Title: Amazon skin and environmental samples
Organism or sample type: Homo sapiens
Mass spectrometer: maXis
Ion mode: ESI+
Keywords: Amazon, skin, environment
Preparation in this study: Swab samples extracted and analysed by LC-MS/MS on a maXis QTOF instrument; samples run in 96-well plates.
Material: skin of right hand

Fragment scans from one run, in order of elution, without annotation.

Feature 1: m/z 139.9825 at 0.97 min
m/e	I
80.9441	5
82.0226	15
98.9048	13
98.9582	18
99.0294	19
105.0351	9
116.9681	54
118.0322	21
121.0389	30
121.9703	19
139.9838	100

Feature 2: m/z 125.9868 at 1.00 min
m/e	I
81.0729	52
84.9617	100
106.0277	60
108.0495	27
125.9858	45

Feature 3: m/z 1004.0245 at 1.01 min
m/e	I
83.0213	12
84.0807	10
131.0898	16
149.0567	11
173.0694	10
219.1460	12
220.1271	13
281.1716	10
305.2167	10
307.1753	12
319.9252	10
341.1720	12
374.8365	14
389.2405	12
520.0091	11
551.3078	10
943.9932	100
944.9954	24

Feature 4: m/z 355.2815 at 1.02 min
m/e	I
153.8519	18
194.0208	13
199.0234	18
205.0478	14
217.0439	20
225.1133	14
233.1024	13
251.1624	14
280.1691	21
283.0449	16
295.1421	22
298.2343	13
303.1986	19
311.2024	18
324.0920	12
331.2208	20
333.2210	19
355.2815	100

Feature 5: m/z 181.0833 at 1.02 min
m/e	I
82.9434	13
86.0997	24
97.9704	21
99.0432	23
113.9641	17
118.0127	19
118.9649	13
134.8470	13
139.9666	14
141.9592	52
150.0267	14
159.9699	31
160.0709	21
163.0822	19
164.1487	14
165.0848	19
170.0722	16
181.0853	100

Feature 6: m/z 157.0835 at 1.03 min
m/e	I
97.0667	17
103.1265	16
106.9960	16
110.0758	17
110.9766	23
111.0877	19
113.9619	16
116.9732	20
124.1461	7
146.0381	20
147.1718	8
157.0849	100

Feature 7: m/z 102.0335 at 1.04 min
m/e	I
79.0160	100
84.9616	45
88.0241	55
91.0272	53
97.1039	23
102.0332	47

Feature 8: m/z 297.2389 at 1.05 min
m/e	I
95.0520	20
103.0740	19
117.0923	18
124.0797	16
152.0546	15
163.0475	15
189.1584	16
201.1836	17
219.1753	21
235.0489	28
239.2329	53
252.1620	18
256.9069	22
257.0917	21
257.2471	62
264.2009	16
268.0668	15
297.2374	100

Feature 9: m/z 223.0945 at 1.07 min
m/e	I
97.9698	49
120.0820	36
131.9766	43
132.9537	46
141.0931	49
141.9564	86
144.9925	42
154.9883	54
160.9625	47
165.0566	41
167.0728	42
176.0717	48
178.1008	40
179.0679	38
181.9606	42
182.9650	38
207.1441	39
223.0950	100

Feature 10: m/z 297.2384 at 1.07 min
m/e	I
85.1028	24
89.0638	20
131.1056	25
136.0663	27
181.0928	31
184.1150	23
185.0415	23
200.0455	23
222.0544	23
239.1694	20
240.2559	21
243.1799	26
255.2621	24
257.2434	54
258.2515	25
268.0831	22
280.1191	22
297.2380	100

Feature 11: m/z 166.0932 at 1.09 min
m/e	I
84.9580	64
108.0784	49
120.0809	62
124.0886	79
125.0938	74
125.9826	100
132.0497	73
139.9878	48
141.9801	48
142.9815	69
144.9590	37
148.9717	60
149.9636	44
162.0261	7
163.0476	89

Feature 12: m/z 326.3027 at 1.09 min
m/e	I
81.0711	23
83.0249	20
89.0634	18
99.1184	19
103.0801	25
109.1048	23
113.1336	19
131.0897	22
178.0663	20
187.1677	24
223.0746	20
267.2671	33
271.1189	25
285.2772	100
286.2835	19
287.0558	19
287.2984	21
303.2874	30

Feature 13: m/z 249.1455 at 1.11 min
m/e	I
82.0279	90
93.0680	72
121.1037	89
123.0785	56
145.0978	71
158.0850	99
164.9595	50
173.0955	74
191.1652	54
194.0927	100
195.0717	68
203.0613	69
207.0796	72
209.0411	75
230.0799	75
234.2510	63
239.2308	57
247.1299	58

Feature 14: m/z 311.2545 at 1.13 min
m/e	I
97.0609	12
99.0828	17
115.0853	12
120.0210	14
123.0411	11
141.1616	12
142.9506	13
157.0618	10
164.1129	11
165.0949	11
174.9707	10
182.0813	10
211.1707	11
227.0353	11
230.0437	11
235.2410	9
251.1605	14
311.2567	100

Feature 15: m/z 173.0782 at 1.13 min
m/e	I
84.9598	41
96.0938	30
97.0667	32
107.0865	34
113.0618	51
114.0926	28
117.1009	27
122.0178	30
126.9663	23
129.0198	25
131.9282	41
132.0028	27
144.0986	27
145.0428	25
155.1093	84
156.1090	9
173.0779	100

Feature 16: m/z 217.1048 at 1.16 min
m/e	I
107.0495	25
119.0625	35
143.9960	28
154.9908	22
155.1047	24
157.9751	19
161.0080	20
165.0439	24
173.1113	24
174.9866	25
175.0602	24
175.9926	24
177.0201	29
181.0928	33
181.9875	23
183.0995	34
198.9757	22
217.1034	100

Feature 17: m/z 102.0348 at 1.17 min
m/e	I
79.0196	72
79.9526	6
84.9580	22
88.0248	100
91.0291	12
97.0267	30
100.0290	18
102.0378	28

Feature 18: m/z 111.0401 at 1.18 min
m/e	I
87.0057	44
94.9649	58
97.0296	47
99.0146	100
109.0354	39

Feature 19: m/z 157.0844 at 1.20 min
m/e	I
95.9730	40
111.0751	31
111.9736	40
116.9783	35
119.9753	28
125.1338	14
132.9743	31
134.0448	31
139.0063	49
139.0415	29
139.9807	38
141.0931	51
141.9588	33
157.0835	100

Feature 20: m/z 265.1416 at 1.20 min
m/e	I
83.0901	23
85.1036	27
97.1040	22
99.0443	25
113.1294	19
114.9510	19
163.1491	18
189.0163	27
190.0865	21
203.0315	19
207.0596	24
207.1312	24
209.1137	19
211.0696	21
218.0642	19
231.2091	21
247.1706	23
265.1400	100

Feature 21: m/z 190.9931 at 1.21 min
m/e	I
87.0454	74
120.9704	57
121.9739	98
125.9870	56
130.0878	57
130.9668	62
144.0509	63
144.0676	56
148.9596	68
149.9631	100
150.1338	67
151.9688	46
166.9891	65
169.0806	49
170.0981	55
171.0640	54
175.1049	80
190.9941	44

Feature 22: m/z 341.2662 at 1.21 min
m/e	I
109.1039	52
117.0192	32
157.0793	30
163.0831	46
167.0240	40
179.1078	38
191.0471	44
205.1161	45
219.0665	52
241.8888	40
279.1284	39
280.1591	38
283.1485	46
284.1563	41
301.0492	31
313.0638	45
339.2980	39
341.2651	100

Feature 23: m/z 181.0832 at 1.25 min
m/e	I
84.9616	37
94.0622	22
95.0481	19
97.9704	30
100.1145	25
105.0310	20
113.9640	30
135.0802	23
139.0719	16
139.9195	24
139.9606	21
140.9609	27
141.9584	100
141.9778	39
156.9671	25
159.9688	63
165.0642	32
181.0855	77

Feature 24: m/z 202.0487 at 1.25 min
m/e	I
95.0850	54
111.0310	52
124.0863	49
132.9674	42
147.0802	33
152.9506	25
155.1467	30
160.9625	53
161.0003	19
162.0033	34
162.9993	50
165.0566	48
176.9856	47
182.9595	35
202.0487	100

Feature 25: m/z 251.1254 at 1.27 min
m/e	I
96.9767	22
131.0874	27
136.9629	23
137.0630	27
162.9409	23
172.0979	23
193.0477	28
195.1078	9
205.0164	31
209.1279	21
221.0778	23
232.9718	20
233.1514	28
240.9899	25
241.1288	16
247.0893	14
251.1225	100

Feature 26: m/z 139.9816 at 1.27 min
m/e	I
80.9476	16
82.0269	32
95.0501	16
97.0667	14
98.9601	20
108.0102	28
113.9598	17
116.9676	17
117.9630	17
121.0399	30
121.1016	9
121.9719	17
123.0834	17
126.9610	23
131.9789	10
134.9762	16
139.9827	100

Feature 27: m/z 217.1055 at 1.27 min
m/e	I
125.9848	28
141.0624	35
155.0873	42
158.0800	43
172.0978	18
175.0707	35
176.9342	38
181.1222	38
194.9495	36
195.9306	13
201.1041	44
217.1057	100

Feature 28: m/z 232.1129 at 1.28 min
m/e	I
87.0431	35
125.9826	30
144.9518	25
145.9612	24
148.1091	14
171.0978	22
172.0946	100
173.0908	28
187.0589	26
190.0536	35
190.9646	32
191.9742	30
199.0205	20
219.0753	45
223.0479	8
229.8779	15

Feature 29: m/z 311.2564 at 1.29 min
m/e	I
99.1207	17
117.0902	17
129.0604	15
133.1027	16
141.1616	16
168.0430	16
173.1191	17
195.0356	18
196.0197	14
200.1552	14
211.0898	13
215.0596	19
223.1340	15
250.1488	14
257.2512	16
293.1473	14
295.1830	14
311.2557	100

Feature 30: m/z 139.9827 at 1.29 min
m/e	I
80.9512	21
82.0406	17
96.9688	12
97.0589	26
98.9605	31
113.0596	18
116.9633	15
121.0416	27
121.9703	38
122.0441	15
128.0641	35
139.9822	100

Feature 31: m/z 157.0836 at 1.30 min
m/e	I
95.9730	54
109.0665	31
110.0737	60
114.0617	36
116.9934	40
125.9759	36
126.0428	43
139.0696	36
139.1235	11
140.9751	33
141.0931	63
145.9901	36
157.0812	100

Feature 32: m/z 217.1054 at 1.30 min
m/e	I
95.0462	16
97.9915	15
127.1075	17
137.0956	17
149.0348	14
153.9949	19
157.0120	16
157.0836	18
158.0836	25
172.0978	19
176.9301	22
176.9565	28
183.1048	15
186.9339	27
191.0141	20
194.9427	17
207.0625	24
217.1026	100

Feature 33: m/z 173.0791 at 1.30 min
m/e	I
87.0468	31
94.0179	32
101.0596	35
109.1080	38
110.0070	21
113.0618	14
114.0936	62
116.1091	39
125.9860	26
128.0326	46
132.0056	59
137.0946	35
142.0677	55
155.1059	100
173.0798	39

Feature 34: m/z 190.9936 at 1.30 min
m/e	I
87.0460	56
105.9601	21
105.9752	26
107.9565	20
108.9378	25
118.0408	25
118.0883	22
130.0871	22
137.0909	24
141.0931	21
143.9984	22
148.0172	26
149.9654	62
167.9757	100
168.9886	34
169.0186	29
172.0926	25
180.1256	26

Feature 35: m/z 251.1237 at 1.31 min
m/e	I
111.0792	63
151.0951	81
151.1122	74
191.1048	87
205.1104	72
207.1283	100
210.1204	55
214.0695	80
215.9205	38
233.0143	55
235.1739	86

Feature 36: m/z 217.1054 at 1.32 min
m/e	I
111.0814	21
111.1149	14
127.0425	20
130.9441	21
154.1282	18
154.9834	13
157.0793	18
158.0813	16
176.9301	12
181.1223	18
183.1049	25
193.0004	13
194.9399	14
198.9589	24
199.0963	19
201.1662	19
213.9300	16
217.1044	100

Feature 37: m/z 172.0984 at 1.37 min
m/e	I
83.0847	66
85.0625	58
96.9101	56
100.0827	80
104.0067	63
107.0927	77
121.0272	82
126.9417	67
129.9518	59
132.0041	100
134.9417	68
143.9984	66
149.9415	75
153.0909	58
153.9506	85
155.1078	87
163.0248	71
172.0973	59

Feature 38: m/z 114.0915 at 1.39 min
m/e	I
95.0870	12
114.0930	100

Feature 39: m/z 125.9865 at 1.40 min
m/e	I
79.0171	80
80.9458	89
81.0317	42
84.9609	50
99.0432	100
102.9934	100
108.9627	86
114.0023	83
115.0277	80
125.9871	94

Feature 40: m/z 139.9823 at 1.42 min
m/e	I
80.9448	43
82.0262	21
95.0831	22
97.0679	35
97.9659	28
98.9547	29
111.0793	28
116.9676	23
120.9769	23
121.0404	25
121.9700	23
122.9728	25
123.0014	16
123.0786	49
123.1668	19
126.9596	23
136.9560	22
139.9834	100

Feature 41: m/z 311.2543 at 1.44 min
m/e	I
91.0538	15
99.0828	15
99.1164	13
119.0842	14
157.0867	13
169.1970	12
179.1025	14
185.0983	12
227.0443	15
248.9021	13
251.0898	13
257.1715	17
274.9723	15
294.3467	13
295.1864	24
305.0222	15
309.2344	14
311.2552	100

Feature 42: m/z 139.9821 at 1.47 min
m/e	I
82.0261	16
87.0468	26
95.0869	28
97.0667	18
97.9600	15
97.9914	28
98.9593	39
100.9177	11
116.9654	12
117.9716	16
121.9736	20
122.0200	19
123.0609	15
125.0582	28
126.9652	20
139.9831	100

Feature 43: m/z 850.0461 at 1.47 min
m/e	I
242.1300	20
299.9240	17
317.9333	16
319.9296	16
331.9482	17
342.9183	17
451.9359	18
543.9708	19
557.0453	17
564.9513	17
651.4877	16
655.9761	18
675.9817	32
677.0134	25
686.0649	22
808.0027	100
808.9975	32
850.0502	48

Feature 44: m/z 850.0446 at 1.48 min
m/e	I
164.9621	15
175.9847	25
182.0840	18
245.9344	17
391.0350	18
393.2317	14
440.8556	14
452.9297	16
479.9163	15
480.0034	17
505.0264	16
620.4214	20
663.8616	16
737.2086	16
739.6234	16
807.9938	100
809.0009	24
850.0495	56

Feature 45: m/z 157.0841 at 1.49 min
m/e	I
88.9827	31
95.0869	88
106.9940	29
115.0768	40
116.9762	36
157.0840	100

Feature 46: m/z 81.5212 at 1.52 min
m/e	I
79.0167	100

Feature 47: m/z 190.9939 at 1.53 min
m/e	I
108.9419	15
123.9623	20
125.9892	22
128.9475	20
130.0845	21
131.0919	25
139.9501	15
139.9854	15
144.0066	23
149.9675	27
150.9338	14
150.9656	15
151.9736	15
164.9544	20
167.9770	100
168.9746	35
176.9882	17
190.9948	20

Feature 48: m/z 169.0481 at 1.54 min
m/e	I
108.9398	28
109.0282	55
110.0132	52
110.9765	46
121.0840	57
123.0366	54
124.9648	27
133.0958	9
139.9880	48
140.0395	38
140.9727	53
141.9729	55
142.0108	41
149.9686	61
151.0828	60
152.9629	21
169.0494	100

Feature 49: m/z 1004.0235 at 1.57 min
m/e	I
86.0979	16
227.0772	10
231.1335	12
279.8862	10
317.0336	12
462.8202	10
509.8990	10
586.9838	13
623.2919	12
633.1130	11
645.7866	11
709.8727	11
717.1746	11
767.1408	14
935.9021	11
943.9890	100
945.0008	44
945.9887	13

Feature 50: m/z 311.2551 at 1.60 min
m/e	I
97.0687	32
113.1315	23
149.0566	26
169.0186	23
205.1217	22
211.2458	26
220.8828	26
225.0804	24
251.1591	25
268.0440	31
272.0034	22
275.1898	26
293.0146	28
293.1848	32
293.2154	32
296.0546	25
309.2027	27
311.2566	100

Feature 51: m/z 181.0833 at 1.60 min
m/e	I
95.9749	58
97.9683	73
121.0687	44
125.0538	42
137.1328	47
139.9637	91
141.9566	42
143.9984	40
150.0632	56
153.0908	41
158.9736	59
159.9721	51
162.0995	40
163.9831	42
164.0824	38
168.9023	58
169.1065	52
181.0810	100

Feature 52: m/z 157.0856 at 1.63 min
m/e	I
83.0883	79
84.9580	55
98.9799	73
105.0025	100
105.0493	51
106.9930	73
125.0093	100
128.1428	88
132.0269	77
138.0610	63
138.9875	68
139.0756	77
139.9831	83
144.9303	83
151.0707	87

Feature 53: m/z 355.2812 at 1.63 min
m/e	I
145.0475	25
167.0651	29
176.0770	25
193.0831	24
197.0760	35
197.9617	20
208.0248	20
215.0538	26
259.0399	28
267.0490	23
276.0711	21
296.9344	25
297.1263	22
308.8744	22
311.0760	20
313.1517	24
332.1693	20
355.2797	100

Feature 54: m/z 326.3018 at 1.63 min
m/e	I
81.0711	12
89.0596	10
103.0781	10
111.1192	18
127.0089	11
167.1422	16
193.1301	12
215.2025	20
249.2550	12
265.1551	10
267.2667	70
268.2664	19
285.2780	100
286.2857	18
296.9857	13
303.2845	14
304.2991	12
304.9874	11

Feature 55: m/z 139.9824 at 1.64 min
m/e	I
80.9440	29
82.0268	17
93.0316	16
95.0520	10
97.0667	13
97.9560	14
98.9554	16
98.9820	18
116.9658	17
117.9652	18
121.0246	20
121.0469	14
121.9730	31
122.0244	15
123.0808	13
139.9830	100

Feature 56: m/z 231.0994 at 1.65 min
m/e	I
83.0520	55
87.0465	57
96.0860	67
109.0997	42
143.9960	50
146.9428	71
155.9997	82
159.9703	57
161.0987	29
162.9714	47
167.0677	43
168.9488	50
172.0965	78
175.1154	50
185.1118	47
198.1352	68
205.0335	36
231.1019	100

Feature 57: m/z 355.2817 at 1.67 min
m/e	I
137.0746	15
165.1154	11
167.0317	19
185.0495	15
243.2047	17
245.0435	26
252.9835	18
297.2366	12
308.0015	12
310.0284	22
313.2080	19
323.1834	14
327.2130	13
337.1992	14
337.3015	10
338.8660	17
347.1947	11
355.2785	100

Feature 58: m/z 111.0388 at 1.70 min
m/e	I
78.0004	94
79.0168	34
87.0060	12
88.0233	94
94.0141	100
99.1065	63
99.8759	31

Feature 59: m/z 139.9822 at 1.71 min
m/e	I
80.9458	11
82.0265	40
84.0479	15
98.0210	16
98.9592	30
98.9858	16
99.9554	13
105.0575	7
113.9598	3
116.9676	17
117.0342	16
117.9846	18
121.0381	13
121.9744	41
123.8473	10
125.1271	3
130.0379	12
139.9828	100

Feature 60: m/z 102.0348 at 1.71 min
m/e	I
79.0173	100
84.9598	53
88.0252	57
97.0315	65
98.0348	22

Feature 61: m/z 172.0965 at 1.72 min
m/e	I
84.9616	51
87.0468	65
95.0850	38
99.0432	57
101.0196	65
109.0976	60
116.0020	68
127.9876	72
129.1282	60
130.9623	41
131.9264	77
137.0909	65
142.0464	75
143.1099	95
148.0148	49
153.0933	48
155.1039	100
172.0952	62

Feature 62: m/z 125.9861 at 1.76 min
m/e	I
84.9605	40
100.9956	59
106.9611	42
106.9837	27
107.0433	100
109.1059	55
125.9831	50

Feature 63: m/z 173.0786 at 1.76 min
m/e	I
87.0430	30
95.0850	38
104.0066	42
113.9640	38
114.0903	42
134.0401	36
137.0945	20
154.9387	20
155.1076	56
157.1116	28
162.0008	29
169.0909	37
171.1472	31
173.0796	100

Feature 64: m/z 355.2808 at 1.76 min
m/e	I
130.1059	30
178.9774	33
191.0717	26
193.0306	38
195.0605	29
202.1825	32
213.0990	32
225.1579	26
227.0113	29
241.0762	34
260.0231	29
295.0599	38
296.1298	27
297.2408	53
315.0225	26
331.2169	32
333.2026	26
355.2843	100

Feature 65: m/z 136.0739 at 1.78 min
m/e	I
89.0569	28
95.0850	18
98.9977	31
111.0771	10
118.9627	23
119.0820	25
136.0730	100

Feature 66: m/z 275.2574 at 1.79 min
m/e	I
98.9878	32
99.1193	27
107.0680	27
193.0389	28
201.0477	26
206.8966	29
207.9101	28
229.0798	21
234.0381	21
241.1380	24
250.8913	32
252.8981	29
256.1523	26
257.2477	100
258.2598	27
259.1327	26
259.1999	37
275.2571	46

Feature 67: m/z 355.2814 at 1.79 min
m/e	I
145.0858	32
149.0955	21
153.0662	26
188.0745	26
192.0238	19
195.1022	27
211.0666	16
214.0171	15
221.9951	18
222.8906	20
224.0347	23
235.0916	27
264.0103	17
268.9692	25
296.2633	20
311.1882	20
325.6506	18
355.2798	100

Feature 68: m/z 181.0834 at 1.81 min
m/e	I
97.9697	28
109.0229	30
114.0915	23
123.0425	28
123.0830	22
125.0649	30
139.9647	26
140.0443	18
140.9704	24
141.9595	100
142.9768	18
149.9780	29
156.9846	21
158.9059	18
158.9659	20
164.1079	25
167.9503	24
181.0867	91

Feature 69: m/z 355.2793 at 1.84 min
m/e	I
109.0997	21
111.1169	21
181.1944	24
188.0663	17
208.0707	23
212.0903	19
241.1380	29
253.2776	20
254.0946	20
271.0305	19
284.0524	17
293.0963	17
300.8112	14
312.1007	22
321.2065	22
327.1591	18
330.0855	18
355.2764	100

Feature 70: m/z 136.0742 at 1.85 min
m/e	I
94.0622	19
97.9954	33
98.9858	21
118.9215	17
124.9937	18
136.0772	100

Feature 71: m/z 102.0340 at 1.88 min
m/e	I
79.0191	100
84.9635	19
88.0224	77
88.0923	7
89.0278	18
89.0409	7
91.0291	27
95.0307	24
97.0310	30

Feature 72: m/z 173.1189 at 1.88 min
m/e	I
110.0090	58
114.0900	100
131.9310	48
142.0748	68
144.0031	58
149.9366	57
151.9369	34
155.0675	60
155.1048	54
156.1165	29
161.8364	66
162.0540	25
163.0526	20
164.1129	71
171.0510	52

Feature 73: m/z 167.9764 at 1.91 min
m/e	I
81.0746	61
84.9598	100
95.0869	37
101.0036	63
104.0147	39
121.1038	53
125.9870	34
126.9505	50
131.9698	34
133.0683	64
136.9443	29
137.0234	45
141.0553	28
144.0341	49
149.0445	44
149.9739	36
166.0158	34
167.9752	67

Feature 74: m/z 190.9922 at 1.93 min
m/e	I
82.9814	30
87.0455	51
100.9756	22
105.9764	19
107.9626	30
121.9672	26
122.0177	19
130.0946	27
139.9845	38
148.9739	16
149.9641	33
151.9663	16
155.9748	24
166.9787	23
167.9793	100
168.9772	21
172.0586	22
173.0850	20
